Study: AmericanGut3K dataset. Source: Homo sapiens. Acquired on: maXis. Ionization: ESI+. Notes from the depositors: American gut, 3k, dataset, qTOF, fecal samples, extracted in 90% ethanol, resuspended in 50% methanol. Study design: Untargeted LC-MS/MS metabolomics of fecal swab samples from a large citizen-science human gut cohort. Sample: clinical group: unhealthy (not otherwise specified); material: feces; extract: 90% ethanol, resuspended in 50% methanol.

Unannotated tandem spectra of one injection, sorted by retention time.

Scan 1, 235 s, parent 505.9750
peak_mz: 243.1449, 221.1386, 199.1291, 177.1135, 168.1071, 155.0992, 146.0941, 134.0873, 133.0873, 124.0807, 102.0680, 89.0614, 87.0455, 80.0580
intensity: 112, 261, 154, 455, 90, 232, 165, 100, 999, 121, 273, 682, 163, 153

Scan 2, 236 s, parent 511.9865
peak_mz: 462.2647, 415.3049, 414.3000, 337.2625, 254.1427, 221.1380, 199.1269, 177.1123, 166.0851, 161.1278, 144.0771, 133.0880, 126.0224, 89.0613
intensity: 460, 298, 831, 303, 292, 341, 349, 490, 352, 303, 336, 861, 298, 999

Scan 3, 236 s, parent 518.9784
peak_mz: 498.2901, 481.2763, 480.2770, 464.2762, 463.2722, 462.2673, 337.2548, 221.1398, 209.1323, 208.0662, 177.1135, 133.0855, 126.0227, 89.0606
intensity: 108, 101, 442, 197, 389, 999, 245, 219, 112, 116, 322, 251, 169, 262

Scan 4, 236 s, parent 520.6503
peak_mz: 464.2734, 463.2751, 221.1375, 199.1250, 177.1111, 166.0912, 155.1026, 146.0949, 133.0865, 124.0823, 117.0897, 102.0695, 89.0607, 80.0553
intensity: 207, 187, 255, 308, 608, 127, 271, 258, 999, 324, 137, 423, 834, 212

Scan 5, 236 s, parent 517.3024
peak_mz: 498.2954, 480.2774, 464.2751, 463.2706, 462.2677, 337.2532, 319.2414, 227.1789, 227.1438, 208.0639, 177.1104, 133.0859, 126.0229, 89.0615
intensity: 135, 247, 117, 316, 999, 284, 183, 133, 82, 130, 151, 181, 167, 101

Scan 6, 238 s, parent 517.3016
peak_mz: 498.2838, 481.2915, 480.2787, 464.2639, 463.2725, 462.2682, 338.2513, 337.2515, 319.2468, 227.1445, 208.0624, 177.1145, 133.0861, 126.0222
intensity: 155, 102, 292, 98, 349, 999, 78, 366, 113, 116, 96, 95, 91, 129

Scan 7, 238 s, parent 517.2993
peak_mz: 498.2874, 481.2867, 480.2777, 464.2712, 463.2695, 462.2671, 337.2537, 319.2432, 227.1797, 227.1439, 208.0643, 157.1006, 133.0876, 126.0220
intensity: 132, 102, 450, 200, 297, 999, 189, 95, 135, 98, 86, 76, 116, 189

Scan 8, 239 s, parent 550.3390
peak_mz: 536.2388, 243.1526, 221.1377, 199.1268, 188.0973, 177.1125, 168.1083, 155.0981, 146.0973, 133.0865, 124.0815, 89.0606, 87.0456, 80.0570
intensity: 97, 86, 280, 171, 100, 415, 163, 321, 93, 999, 105, 717, 97, 116

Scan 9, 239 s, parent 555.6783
peak_mz: 538.2820, 537.2388, 536.2274, 500.2165, 286.1943, 259.1495, 243.1482, 221.1394, 210.1144, 199.1287, 177.1134, 155.1012, 133.0880, 89.0627
intensity: 247, 161, 176, 372, 122, 148, 234, 204, 219, 194, 545, 161, 999, 724

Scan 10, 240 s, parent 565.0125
peak_mz: 563.3117, 265.1629, 221.1397, 199.1225, 188.1025, 177.1115, 146.0934, 133.0866, 124.0821, 111.0747, 102.0689, 89.0614, 87.0469, 80.0583
intensity: 120, 304, 300, 169, 209, 801, 263, 999, 320, 128, 212, 739, 217, 117

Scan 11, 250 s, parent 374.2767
peak_mz: 374.2773, 357.2690, 356.2672, 355.2642, 337.2548, 245.1560, 227.1815, 214.1693, 213.1645, 185.1319, 159.1172, 145.0996, 133.1028, 107.0867
intensity: 111, 69, 306, 999, 83, 47, 67, 49, 125, 47, 77, 61, 57, 44

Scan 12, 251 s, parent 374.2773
peak_mz: 374.2802, 356.2663, 355.2624, 337.2484, 319.2409, 261.1873, 259.1708, 245.1523, 213.1644, 171.1177, 157.0993, 147.1178, 145.1027, 107.0864
intensity: 122, 279, 999, 61, 45, 62, 45, 105, 151, 37, 44, 67, 38, 53

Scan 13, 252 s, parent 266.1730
peak_mz: 266.1761, 254.1458, 248.1889, 245.1413, 242.1362, 233.1346, 227.1255, 224.1226, 210.0964, 190.9678, 172.0803, 159.1243, 137.0679, 131.0079
intensity: 999, 129, 120, 64, 170, 59, 75, 134, 64, 64, 66, 84, 61, 79

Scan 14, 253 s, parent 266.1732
peak_mz: 266.1748, 248.1717, 242.1431, 242.1242, 233.9887, 224.1260, 207.0625, 206.1133, 175.1459, 162.1411, 158.1135, 157.0587, 135.0367, 95.0886
intensity: 999, 73, 79, 70, 70, 115, 139, 88, 70, 79, 112, 76, 88, 67

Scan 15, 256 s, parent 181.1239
peak_mz: 181.1234, 169.0778, 163.1143, 157.0428, 153.1298, 151.0777, 149.0496, 140.0095, 139.0741, 135.1190, 127.0914, 123.1177, 119.0849, 113.9442
intensity: 999, 63, 76, 55, 124, 59, 69, 63, 57, 124, 59, 65, 82, 52

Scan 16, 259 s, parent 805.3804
peak_mz: 802.3722, 355.2640, 325.1107, 320.2345, 283.2027, 273.2273, 255.2088, 169.0568, 165.1303, 163.0625, 145.0488, 144.9913, 127.0403, 85.0294
intensity: 123, 109, 999, 126, 146, 95, 107, 107, 112, 320, 410, 104, 278, 250

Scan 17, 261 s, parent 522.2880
peak_mz: 522.2812, 504.2768, 487.2813, 486.3242, 486.2689, 466.2060, 397.2729, 379.2631, 361.2523, 321.2610, 270.1106, 213.1427, 148.0022, 130.0507
intensity: 999, 279, 210, 222, 465, 123, 108, 123, 126, 123, 111, 108, 330, 111

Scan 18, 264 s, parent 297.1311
peak_mz: 297.1332, 295.2301, 295.2101, 295.1446, 266.0978, 250.9344, 239.1928, 237.1077, 185.1038, 182.0117, 145.1055, 135.1178, 95.0866, 85.1040
intensity: 999, 57, 51, 185, 46, 48, 66, 84, 57, 55, 57, 62, 101, 53

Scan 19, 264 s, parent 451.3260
peak_mz: 432.3075, 416.3058, 415.3004, 414.3008, 340.2703, 339.2704, 321.2567, 227.1771, 201.1637, 177.1255, 161.1297, 159.1183, 145.1015, 135.1178
intensity: 114, 59, 281, 999, 52, 207, 94, 38, 106, 43, 36, 65, 51, 59

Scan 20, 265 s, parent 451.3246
peak_mz: 432.3095, 415.3013, 414.2969, 340.2710, 339.2665, 321.2585, 215.1770, 211.1483, 187.1514, 173.1334, 159.1142, 158.0812, 147.1179, 80.0568
intensity: 116, 289, 999, 79, 256, 145, 78, 84, 96, 92, 67, 83, 123, 75

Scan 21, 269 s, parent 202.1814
peak_mz: 202.1797, 184.1725, 175.1811, 174.1870, 115.9589
intensity: 999, 211, 46, 466, 48

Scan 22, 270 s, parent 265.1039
peak_mz: 265.1048, 261.8895, 237.1000, 232.1204, 231.1056, 225.1697, 214.0730, 205.1042, 201.9540, 194.0905, 159.0640, 157.0211, 95.0926, 85.0611
intensity: 999, 50, 48, 73, 93, 58, 58, 50, 68, 66, 71, 50, 81, 63

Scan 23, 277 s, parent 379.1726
peak_mz: 379.1742, 361.2828, 357.1277, 328.0838, 326.2643, 320.1629, 307.1339, 260.1310, 235.0377, 214.1743, 204.0879, 179.1122, 177.1294, 159.1134
intensity: 999, 125, 56, 54, 59, 102, 61, 56, 51, 73, 61, 49, 59, 84

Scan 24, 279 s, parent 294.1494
peak_mz: 294.1490, 263.0616, 256.3196, 221.0932, 204.0997, 189.1102, 188.1076, 174.0917, 163.1531, 125.0966, 106.0406, 105.0355, 103.0550, 90.9285
intensity: 999, 137, 127, 102, 156, 601, 369, 134, 121, 115, 188, 185, 197, 108

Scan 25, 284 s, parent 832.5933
peak_mz: 818.5833, 817.5818, 429.2589, 427.3251, 426.3204, 425.3070, 424.3044, 391.2850, 374.2769, 373.2744, 371.2577, 356.2668, 355.2630, 337.2549
intensity: 160, 271, 79, 138, 490, 47, 129, 59, 155, 725, 82, 235, 999, 56

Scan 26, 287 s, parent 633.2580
peak_mz: 633.2520, 447.2461, 431.2755, 427.1503, 412.2183, 373.2789, 355.2661, 327.1342, 300.1423, 299.1376, 286.1357, 285.1185, 240.1302, 205.0929
intensity: 999, 98, 182, 213, 78, 167, 173, 136, 90, 551, 130, 90, 80, 75

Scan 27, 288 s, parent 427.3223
peak_mz: 411.2198, 393.2122, 391.2820, 375.2834, 374.2761, 373.2737, 356.2669, 355.2646, 337.2531, 259.1683, 245.1511, 213.1648, 199.1438, 159.1165
intensity: 41, 48, 51, 43, 203, 571, 326, 999, 45, 41, 41, 76, 53, 58

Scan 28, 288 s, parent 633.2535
peak_mz: 633.2537, 429.1662, 347.1560, 327.1303, 300.1449, 299.1387, 287.1386, 283.1136, 281.2657, 257.0983, 255.1111, 229.1594, 228.0876, 225.1028
intensity: 999, 122, 126, 141, 132, 248, 154, 116, 119, 110, 132, 132, 110, 113

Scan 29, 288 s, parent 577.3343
peak_mz: 577.3335, 564.0883, 541.3092, 540.2902, 505.3344, 499.1965, 497.5738, 496.9686, 431.2726, 255.8084, 239.1486, 216.1835, 169.0379, 133.0867
intensity: 999, 54, 65, 64, 116, 72, 61, 56, 59, 59, 72, 54, 74, 52

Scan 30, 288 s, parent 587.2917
peak_mz: 587.2866, 585.2390, 584.2635, 583.2470, 411.2140, 325.0372, 300.1512, 299.1371, 298.1266, 297.1263, 252.1159, 159.1107, 136.0782, 87.0475
intensity: 823, 173, 961, 188, 132, 126, 241, 999, 279, 429, 191, 112, 132, 126

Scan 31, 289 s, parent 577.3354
peak_mz: 577.3368, 534.9626, 511.1973, 505.3354, 495.2047, 457.2684, 413.2355, 364.1926, 314.1480, 237.1019, 204.0993, 195.0062, 187.1520, 119.0865
intensity: 999, 90, 182, 132, 108, 90, 143, 108, 98, 153, 127, 124, 87, 87

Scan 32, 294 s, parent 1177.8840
peak_mz: 786.5980, 786.0972, 785.5949, 768.5853, 767.5811, 750.5742, 749.5728, 375.2885, 359.2867, 358.2824, 357.2789, 339.2665, 215.1800, 195.1375
intensity: 65, 37, 118, 58, 72, 37, 69, 148, 37, 261, 999, 44, 31, 37

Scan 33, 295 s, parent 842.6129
peak_mz: 452.3272, 451.3240, 450.3212, 433.3171, 432.3098, 416.3080, 415.3024, 414.2999, 339.2677, 321.2580, 215.1816, 161.1341, 158.0828
intensity: 40, 209, 795, 75, 239, 64, 275, 999, 186, 102, 64, 40, 30

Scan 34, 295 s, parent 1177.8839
peak_mz: 786.1002, 785.5997, 767.5873, 749.5714, 375.2909, 359.2834, 358.2807, 357.2791, 339.2731, 275.1999
intensity: 31, 102, 57, 99, 171, 38, 202, 999, 54, 33

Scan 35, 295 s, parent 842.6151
peak_mz: 451.3235, 450.3221, 433.3140, 432.3104, 415.3017, 414.2997, 340.2695, 339.2686, 321.2603, 292.1898, 215.1840, 212.1283, 201.1651, 161.1324
intensity: 225, 869, 74, 261, 250, 999, 31, 144, 132, 34, 36, 34, 38, 35

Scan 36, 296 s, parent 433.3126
peak_mz: 431.2693, 416.2959, 415.2997, 414.2982, 343.1329, 340.2642, 339.2729, 278.1668, 216.1792, 215.1811, 213.1604, 189.1616, 163.1073, 156.0677
intensity: 92, 88, 332, 999, 80, 105, 157, 88, 77, 93, 78, 84, 69, 65

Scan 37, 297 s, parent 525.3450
peak_mz: 523.3381, 490.2513, 398.3152, 388.3071, 375.2856, 358.2820, 357.2803, 346.2564, 339.2704, 331.2272, 313.2200, 175.1460, 142.9443, 135.1162
intensity: 85, 125, 91, 117, 125, 262, 999, 105, 111, 182, 88, 91, 114, 131

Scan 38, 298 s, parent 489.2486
peak_mz: 489.2502, 471.2421, 337.2154, 325.2169, 315.2151, 314.2197, 313.2156, 257.1555, 245.1559, 231.1373, 219.1428, 217.1248, 193.1225, 98.9853
intensity: 741, 31, 68, 48, 53, 195, 999, 56, 31, 67, 44, 136, 32, 32

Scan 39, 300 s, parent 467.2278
peak_mz: 467.2284, 465.2074, 460.7361, 428.3175, 413.3070, 405.1874, 347.1817, 287.1596, 205.1604, 188.1519, 147.1143, 133.1007, 119.0863, 105.0713
intensity: 999, 96, 63, 68, 78, 65, 162, 133, 136, 75, 354, 82, 98, 98

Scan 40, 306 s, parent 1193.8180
peak_mz: 805.5552, 804.5471, 803.5445, 415.2797, 414.2700, 413.2662, 391.2847, 373.2730, 355.2631
intensity: 51, 130, 267, 107, 223, 999, 56, 56, 35

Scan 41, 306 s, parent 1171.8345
peak_mz: 783.5746, 782.5667, 781.5618, 393.2884, 392.2867, 391.2837, 375.2804, 374.2768, 373.2745, 357.2778, 356.2675, 355.2642, 338.2598, 337.2516
intensity: 118, 376, 615, 42, 205, 999, 62, 220, 675, 78, 252, 833, 82, 185

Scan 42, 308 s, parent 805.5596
peak_mz: 803.5493, 416.2841, 415.2798, 414.2694, 413.2667
intensity: 41, 49, 249, 302, 999

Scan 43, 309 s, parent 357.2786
peak_mz: 357.2816, 355.2567, 309.2583, 201.1636, 191.1430, 187.1488, 185.1350, 161.1338, 149.1358, 147.1142, 145.0990, 133.1007, 109.1036, 95.0868
intensity: 999, 311, 500, 77, 83, 260, 80, 179, 147, 113, 162, 88, 80, 143

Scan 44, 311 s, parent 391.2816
peak_mz: 391.2828, 374.2780, 373.2744, 356.2652, 355.2632, 337.2527, 310.2622, 309.2571, 245.1543, 215.1783, 201.1629, 199.1488, 149.1344, 145.1013
intensity: 245, 203, 999, 136, 878, 250, 113, 676, 80, 85, 90, 94, 81, 255

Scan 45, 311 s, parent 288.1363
peak_mz: 288.1365, 276.1515, 259.1162, 247.1418, 243.1622, 242.2479, 236.1504, 211.2080, 161.1348, 148.1195, 140.9968, 139.0093, 121.0672, 119.0845
intensity: 999, 47, 71, 37, 37, 42, 30, 54, 55, 40, 39, 37, 79, 64

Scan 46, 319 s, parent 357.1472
peak_mz: 357.1475, 355.2625, 333.1998, 332.1971, 314.1876, 215.1759, 205.9505, 202.1026, 197.0951, 171.1252, 145.1029, 122.1072, 119.0878, 105.0727
intensity: 999, 125, 62, 66, 149, 91, 55, 59, 55, 81, 66, 72, 79, 68

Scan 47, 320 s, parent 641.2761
peak_mz: 641.2820, 639.3070, 638.2739, 582.2690, 581.2513, 580.2803, 521.2344, 461.2153, 402.1972, 307.8521, 277.2110, 199.1499, 143.0875, 107.0874
intensity: 999, 193, 90, 75, 220, 96, 74, 86, 52, 56, 66, 205, 78, 50

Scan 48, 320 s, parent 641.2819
peak_mz: 641.2800, 639.3008, 582.2654, 581.2534, 579.2640, 521.2693, 519.2616, 461.2046, 341.1735, 217.1545, 200.1515, 199.1471, 145.0993, 123.0783
intensity: 999, 343, 66, 231, 70, 90, 73, 70, 97, 81, 127, 237, 75, 66

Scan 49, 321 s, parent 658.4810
peak_mz: 656.3484, 655.3445, 637.6070, 560.1557, 357.1476, 343.1296, 330.2099, 291.2179, 291.1758, 233.1749, 175.1340, 118.0949, 117.0909, 102.0691
intensity: 70, 101, 80, 67, 122, 156, 84, 234, 63, 160, 717, 135, 999, 63

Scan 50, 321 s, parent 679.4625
peak_mz: 679.4592, 677.3108, 675.7015, 481.3091, 479.2375, 451.2184, 369.1431, 343.1269, 335.1728, 233.1078, 217.1753, 214.1098, 197.1341, 133.0848
intensity: 999, 25, 14, 14, 13, 14, 20, 13, 19, 19, 21, 17, 15, 19

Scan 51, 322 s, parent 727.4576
peak_mz: 725.3357, 665.3112, 434.3058, 433.2955, 417.2917, 416.2864, 415.2809, 359.2800, 358.2748, 357.2775, 337.2304, 335.2227, 335.1727, 321.2547
intensity: 88, 86, 76, 156, 55, 313, 999, 75, 55, 139, 64, 77, 60, 54

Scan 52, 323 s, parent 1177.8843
peak_mz: 787.5989, 786.5952, 785.5923, 375.2885, 358.2820, 357.2788, 339.2685
intensity: 52, 197, 358, 96, 256, 999, 37

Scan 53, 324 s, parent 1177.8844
peak_mz: 787.6008, 786.5956, 785.5932, 375.2894, 359.2839, 358.2824, 357.2791
intensity: 65, 191, 378, 95, 35, 269, 999

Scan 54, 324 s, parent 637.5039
peak_mz: 358.2824, 357.2795, 245.2065, 229.2022, 228.2051, 227.2016, 209.1898, 201.1666, 195.1422, 191.1780, 175.1447, 163.1476, 135.1165, 121.1038
intensity: 318, 999, 105, 56, 169, 944, 228, 46, 65, 138, 50, 43, 53, 84

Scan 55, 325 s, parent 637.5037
peak_mz: 375.2888, 358.2808, 357.2789, 245.2103, 229.1970, 228.2053, 227.1990, 215.1761, 209.1908, 191.1805, 149.1309, 135.1196, 121.1006, 95.0856
intensity: 84, 302, 999, 109, 44, 110, 773, 63, 154, 106, 54, 78, 47, 51

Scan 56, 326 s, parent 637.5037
peak_mz: 376.2969, 375.2867, 358.2816, 357.2779, 339.2693, 245.2107, 228.2043, 227.2013, 215.1788, 209.1889, 191.1791, 189.1672, 139.1142, 121.1027
intensity: 48, 101, 244, 999, 64, 141, 69, 764, 51, 150, 129, 39, 49, 41

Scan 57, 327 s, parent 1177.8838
peak_mz: 787.5998, 786.5959, 785.5928, 376.2922, 375.2896, 359.2846, 358.2827, 357.2791, 339.2681
intensity: 51, 199, 375, 36, 137, 32, 252, 999, 60

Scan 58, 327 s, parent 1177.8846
peak_mz: 787.6002, 786.5969, 785.5932, 376.2933, 375.2893, 359.2849, 358.2823, 357.2790, 339.2687
intensity: 60, 243, 471, 35, 145, 36, 254, 999, 55

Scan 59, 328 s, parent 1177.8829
peak_mz: 787.6001, 786.5954, 785.5919, 784.5807, 783.5763, 376.2930, 375.2900, 359.2852, 358.2825, 357.2790, 339.2684
intensity: 65, 248, 461, 46, 61, 42, 148, 36, 251, 999, 52

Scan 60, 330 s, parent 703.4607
peak_mz: 413.2734, 375.2873, 373.2748, 358.2810, 357.2788, 356.2665, 355.2597, 338.2517, 337.2534, 229.1588, 214.1656, 209.1513, 195.1371, 147.1157
intensity: 95, 115, 555, 257, 999, 222, 617, 92, 280, 64, 75, 72, 93, 101

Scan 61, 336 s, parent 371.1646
peak_mz: 371.1639, 369.1680, 355.2663, 352.2900, 328.2016, 286.1489, 281.2458, 261.1837, 225.1847, 164.0386, 139.1180, 121.1077, 113.0966, 96.0791
intensity: 999, 64, 101, 67, 151, 73, 76, 64, 67, 64, 70, 112, 64, 70

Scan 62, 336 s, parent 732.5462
peak_mz: 732.5518, 715.5428, 709.3324, 673.3972, 620.0112, 597.9744, 574.3138, 409.3102, 357.2829, 339.1933, 324.1549, 291.2177, 117.0889, 89.0642
intensity: 999, 232, 206, 232, 200, 284, 284, 206, 251, 316, 206, 277, 451, 200

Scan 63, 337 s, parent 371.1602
peak_mz: 371.1627, 352.3310, 328.2051, 279.2644, 257.1125, 240.1787, 222.9784, 209.0689, 208.1121, 193.1554, 183.1047, 178.9510, 173.1287, 135.1192
intensity: 999, 65, 104, 55, 63, 68, 77, 75, 68, 75, 55, 77, 58, 55

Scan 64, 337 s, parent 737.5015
peak_mz: 737.5030, 735.3058, 734.9309, 734.3856, 733.5516, 727.3879, 679.2833, 631.0049, 629.4370, 619.2947, 415.2938, 276.1544, 187.1444, 175.1315
intensity: 999, 31, 19, 25, 20, 17, 22, 19, 23, 17, 19, 18, 20, 16

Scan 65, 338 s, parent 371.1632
peak_mz: 371.1627, 369.2892, 369.1463, 355.2567, 346.2067, 337.2578, 329.2005, 279.2355, 253.2219, 163.1495, 161.0999, 157.0877, 145.0703, 133.1009
intensity: 999, 62, 95, 114, 83, 47, 74, 64, 60, 52, 54, 56, 54, 45

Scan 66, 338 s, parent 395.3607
peak_mz: 395.3636, 393.2167, 377.3548, 377.2422, 357.1815, 357.1498, 297.1904, 291.0656, 252.2714, 251.2391, 240.1152, 197.2000, 163.1547, 117.0177
intensity: 999, 170, 364, 61, 63, 57, 72, 76, 48, 57, 48, 482, 57, 93

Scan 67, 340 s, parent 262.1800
peak_mz: 262.1820, 245.1718, 244.1695, 244.1138, 230.1626, 229.1474, 203.1163, 197.9765, 189.1320, 147.0258
intensity: 999, 50, 408, 67, 166, 248, 76, 64, 70, 61

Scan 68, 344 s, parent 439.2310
peak_mz: 439.2327, 437.2512, 437.1864, 423.3301, 380.2144, 379.2106, 378.2298, 377.2347, 319.1864, 317.2056, 257.1882, 178.1730, 135.1170, 89.0602
intensity: 999, 200, 53, 52, 51, 248, 46, 57, 133, 82, 32, 33, 56, 60

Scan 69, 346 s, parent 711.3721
peak_mz: 709.4719, 536.2581, 487.1823, 386.1960, 385.1823, 373.1657, 372.1641, 371.1645, 327.1412, 233.0779, 175.1348, 166.0877, 95.0878, 87.0451
intensity: 78, 83, 86, 116, 630, 154, 234, 999, 118, 81, 108, 89, 89, 83

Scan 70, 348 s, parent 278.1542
peak_mz: 278.1528, 237.1494, 236.1422, 235.1363, 234.1291, 221.1165, 220.1116, 219.1103, 207.1025, 204.0910, 202.0759, 198.0613, 176.0990, 158.1020
intensity: 999, 226, 767, 658, 227, 211, 656, 113, 43, 156, 57, 55, 39, 39

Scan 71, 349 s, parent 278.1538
peak_mz: 278.1536, 237.1455, 236.1431, 235.1356, 234.1275, 221.1161, 220.1132, 219.1142, 204.0925, 203.0887, 202.0768, 179.0786, 178.0760, 158.0962
intensity: 999, 119, 759, 516, 44, 73, 522, 114, 61, 58, 33, 46, 41, 31

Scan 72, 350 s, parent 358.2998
peak_mz: 358.2968, 342.2473, 341.2477, 339.2666, 317.1292, 300.1399, 287.1401, 229.1972, 179.1708, 178.1643, 177.1632, 149.1336, 135.1213, 79.0524
intensity: 999, 367, 519, 367, 430, 392, 582, 544, 380, 392, 645, 354, 329, 329

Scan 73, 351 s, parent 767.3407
peak_mz: 767.3400, 765.4086, 746.3433, 647.3068, 589.3315, 585.7714, 573.8204, 468.2440, 349.2665, 279.8412, 226.0862, 158.0654, 144.0852, 118.0864
intensity: 999, 82, 79, 128, 87, 77, 87, 96, 75, 91, 91, 77, 82, 101

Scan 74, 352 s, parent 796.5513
peak_mz: 796.5499, 794.4648, 792.4324, 789.2756, 774.7933, 750.4546, 733.3479, 678.1397, 609.0227, 497.2874, 431.1356, 227.1824, 137.0591, 126.0590
intensity: 999, 40, 40, 37, 39, 35, 34, 46, 41, 38, 34, 35, 33, 46

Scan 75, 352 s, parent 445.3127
peak_mz: 445.3163, 419.1932, 404.1087, 401.1690, 385.1743, 383.2346, 383.1568, 281.2098, 263.2003, 249.1884, 181.9346, 179.0079, 121.0994, 95.0861
intensity: 999, 207, 144, 304, 180, 107, 250, 117, 180, 184, 104, 107, 114, 104

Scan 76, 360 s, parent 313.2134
peak_mz: 313.2180, 257.1559, 233.1507, 232.1501, 231.1370, 217.1211, 201.0860, 193.1216, 163.0767, 160.0517, 145.0964, 133.1040, 95.0872, 77.0056
intensity: 999, 341, 201, 72, 79, 481, 77, 169, 164, 93, 88, 95, 135, 97

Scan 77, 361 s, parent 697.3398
peak_mz: 697.3443, 695.4583, 695.3615, 637.3029, 636.3436, 635.3666, 577.2960, 569.3782, 515.2973, 457.2532, 398.2202, 397.2369, 101.0615, 85.1042
intensity: 999, 72, 767, 144, 92, 116, 167, 74, 131, 116, 75, 134, 142, 118

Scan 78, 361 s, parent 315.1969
peak_mz: 315.1945, 313.2227, 313.1840, 274.1797, 273.1874, 273.1423, 258.1612, 246.1538, 245.1501, 218.1320, 194.1350, 193.1196, 121.0921, 95.0852
intensity: 999, 244, 70, 68, 264, 111, 66, 62, 104, 91, 77, 64, 74, 66

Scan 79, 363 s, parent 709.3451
peak_mz: 709.3395, 707.3594, 706.9767, 651.4065, 650.3244, 649.3317, 589.3123, 529.2741, 470.2589, 469.2657, 368.1870, 367.1880, 295.6971, 248.0515
intensity: 444, 162, 89, 75, 76, 246, 89, 91, 67, 64, 180, 999, 64, 64

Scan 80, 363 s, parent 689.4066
peak_mz: 346.2089, 345.2067, 328.2030, 327.1970, 300.2072, 299.2039, 257.1538, 193.1216, 133.1004
intensity: 170, 999, 37, 135, 41, 177, 35, 43, 40

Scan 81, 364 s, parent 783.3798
peak_mz: 783.3779, 781.3988, 780.3900, 779.3751, 663.3182, 661.3743, 541.3228, 539.2946, 385.1786, 281.2201, 157.0998, 144.0784, 121.0654, 89.0602
intensity: 999, 476, 285, 142, 120, 107, 164, 142, 211, 129, 126, 142, 118, 150

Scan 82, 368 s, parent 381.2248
peak_mz: 381.2285, 379.2425, 341.2052, 341.0026, 340.3561, 323.2806, 321.2048, 319.2135, 265.0780, 261.1858, 209.1304, 169.0569, 159.0835, 91.0574
intensity: 999, 124, 141, 121, 95, 135, 147, 83, 86, 176, 95, 147, 89, 138

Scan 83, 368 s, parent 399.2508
peak_mz: 399.2524, 397.3105, 396.3185, 387.0168, 341.1670, 299.1584, 292.0818, 282.1391, 205.1197, 199.0748, 153.1313, 133.0691, 129.9208, 101.0974
intensity: 999, 190, 81, 81, 87, 403, 84, 92, 84, 723, 97, 84, 103, 176

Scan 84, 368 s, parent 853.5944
peak_mz: 853.5847, 849.6212, 795.3571, 794.4162, 639.7217, 553.2774, 385.1871, 377.2603, 238.1700, 159.1194, 133.0838, 117.0907, 103.0413, 89.0587
intensity: 999, 25, 36, 31, 25, 31, 23, 26, 24, 27, 23, 30, 33, 45

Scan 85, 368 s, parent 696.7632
peak_mz: 696.7628, 695.1263, 689.1008, 638.3273, 637.3157, 577.3039, 575.3185, 451.2266, 333.2108, 254.1404, 221.1366, 144.0828, 133.0887, 89.0621
intensity: 381, 400, 303, 414, 599, 411, 333, 340, 300, 363, 333, 470, 674, 999

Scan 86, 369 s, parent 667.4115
peak_mz: 667.4135, 665.7585, 665.4199, 661.7338, 355.2298, 291.2304, 248.2101, 247.2044, 221.1372, 210.1145, 177.1154, 133.0861, 90.0667, 89.0610
intensity: 592, 524, 279, 216, 291, 236, 208, 223, 286, 191, 306, 718, 168, 999

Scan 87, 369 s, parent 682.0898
peak_mz: 682.0849, 680.4343, 680.0992, 679.4570, 676.4199, 451.2326, 232.1350, 221.1368, 210.1183, 199.1258, 177.1159, 133.0864, 127.1510, 89.0613
intensity: 999, 799, 354, 182, 194, 156, 221, 343, 152, 205, 394, 708, 170, 605

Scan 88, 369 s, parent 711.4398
peak_mz: 709.7843, 709.4423, 709.3486, 451.2314, 291.2335, 283.1773, 247.2080, 221.1402, 177.1141, 175.1043, 133.0864, 89.0606, 87.0457, 80.0590
intensity: 771, 668, 946, 278, 505, 187, 223, 242, 319, 230, 858, 999, 484, 280

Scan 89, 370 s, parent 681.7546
peak_mz: 681.7525, 680.0993, 678.7780, 676.0758, 674.4333, 495.2508, 407.2019, 355.2282, 247.2058, 177.1114, 144.0776, 133.0871, 121.0666, 89.0607
intensity: 804, 508, 182, 198, 170, 208, 266, 227, 323, 812, 230, 999, 175, 833

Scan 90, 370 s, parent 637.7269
peak_mz: 637.7261, 636.0632, 632.3837, 630.7357, 495.2615, 407.2002, 221.1426, 188.1040, 177.1123, 166.0923, 146.0965, 133.0868, 89.0609, 85.1027
intensity: 959, 310, 390, 297, 365, 307, 269, 370, 592, 304, 291, 999, 758, 316

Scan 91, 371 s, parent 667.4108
peak_mz: 667.4097, 665.7565, 665.4244, 661.7422, 660.0889, 407.2038, 311.1954, 247.2057, 188.1024, 177.1136, 133.0866, 89.0610, 87.0466, 85.1032
intensity: 999, 611, 377, 180, 150, 201, 160, 243, 149, 397, 441, 571, 177, 252
